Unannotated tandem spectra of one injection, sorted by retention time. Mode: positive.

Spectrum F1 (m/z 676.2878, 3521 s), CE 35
[529.2092] 100
[511.3243] 60
[547.1839] 52
[658.4217] 36
[601.3193] 30
[436.2358] 16
[454.2272] 14
[657.6373] 12
[408.1918] 11
[313.1468] 10

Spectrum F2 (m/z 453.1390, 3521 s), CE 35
[146.9853] 100
[351.1408] 45
[435.2309] 36
[271.0724] 23
[288.9907] 19
[291.1478] 17
[309.1760] 15
[255.0768] 12
[231.1279] 9
[233.1671] 7

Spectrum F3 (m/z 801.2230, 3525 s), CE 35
[301.1313] 100
[286.0684] 9
[258.1021] 3

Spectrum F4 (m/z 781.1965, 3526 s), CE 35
[519.1304] 100
[271.0945] 70
[533.1344] 8
[433.1935] 8
[475.2849] 4
[695.1430] 3
[762.6048] 3
[313.0594] 2
[245.1953] 2

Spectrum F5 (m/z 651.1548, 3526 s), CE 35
[271.1073] 100
[519.1154] 60
[433.1476] 4
[565.2880] 4
[475.2783] 3
[403.1752] 3

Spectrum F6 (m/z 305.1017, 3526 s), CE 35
[202.9951] 100

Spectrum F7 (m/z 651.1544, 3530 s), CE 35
[271.0957] 100
[519.1461] 62
[565.1694] 6
[433.1388] 4
[475.2607] 3
[403.2315] 2

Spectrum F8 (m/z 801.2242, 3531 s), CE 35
[301.1131] 100
[286.1556] 7
[258.1180] 2

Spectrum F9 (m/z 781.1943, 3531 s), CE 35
[519.2255] 100
[271.0716] 75
[433.1765] 8
[762.5075] 7
[533.1733] 6
[763.4299] 4
[718.5398] 4
[475.2665] 3
[313.2889] 3
[695.0163] 3

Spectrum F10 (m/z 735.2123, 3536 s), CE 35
[271.0774] 100
[519.1984] 31
[487.2002] 8

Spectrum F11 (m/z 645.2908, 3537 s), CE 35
[613.3151] 100
[522.2692] 34
[612.2361] 11
[523.3135] 10
[492.2880] 8
[490.2595] 5
[595.3215] 4
[448.1804] 3
[524.3469] 2
[460.2905] 2

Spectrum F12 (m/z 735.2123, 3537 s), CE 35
[271.0550] 100
[519.1342] 31
[272.0840] 27
[520.2650] 19
[487.1924] 8
[488.2753] 3
[313.2205] 2
[717.2470] 2
[501.2363] 2

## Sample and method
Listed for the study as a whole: Petroselinum crispum, blank sample
Acquired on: LTQ-FT (Thermo Fisher Scientific)
Sample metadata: organism: Petroselinum crispum; cultivar: Paramount; treatment: cultivation shelf grown; tissue: shoot
Study: LC-MS analysis of parsley
Repository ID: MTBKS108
